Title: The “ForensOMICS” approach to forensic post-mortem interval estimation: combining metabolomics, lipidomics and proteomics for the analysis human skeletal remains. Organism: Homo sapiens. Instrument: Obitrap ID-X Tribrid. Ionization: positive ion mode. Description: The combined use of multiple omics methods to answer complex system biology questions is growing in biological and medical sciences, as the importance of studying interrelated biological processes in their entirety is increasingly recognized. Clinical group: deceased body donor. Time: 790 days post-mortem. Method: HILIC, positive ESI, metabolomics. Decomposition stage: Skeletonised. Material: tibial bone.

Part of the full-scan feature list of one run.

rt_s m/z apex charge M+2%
105 374.3031 1.6e5 - -
105 360.2378 1.6e5 - -
105 355.2821 1.5e5 - -
105 212.2004 1.4e5 - -
105 189.1117 1.4e5 - -
105 408.3086 1.3e5 - -
105 574.4364 1.3e5 - -
105 133.1009 1.3e5 - -
105 687.4321 1.3e5 - -
105 792.5606 1.3e5 - -
105 756.5319 1.2e5 - -
105 408.3318 1.2e5 - -
105 598.4508 1.2e5 - -
105 595.4940 1.2e5 - -
105 419.3153 1.2e5 - -
105 250.9995 1.1e5 - -
105 193.1582 1.1e5 - -
105 731.4570 1.0e5 - -
105 395.2113 9.6e4 - -
105 778.0439 9.2e4 - -
105 289.2731 8.8e4 - -
105 305.2471 8.7e4 - -
105 227.1273 7.8e4 - -
106 690.5204 1.4e5 - -
107 661.4852 3.3e5 - -
107 725.0133 2.5e5 - -
107 322.2945 2.4e5 - -
107 421.3520 2.1e5 - -
107 265.2520 2.0e5 - -
107 465.3182 1.9e5 - -
107 654.4508 1.9e5 - -
107 687.5691 1.6e5 - -
107 407.3366 1.3e5 - -
107 479.3336 1.2e5 - -
107 277.1275 3.3e5 - -
107 157.0491 2.8e5 - -
107 203.0909 2.5e5 - -
107 747.0269 1.8e5 - -
107 396.3318 1.4e5 - -
107 769.0390 1.3e5 - -
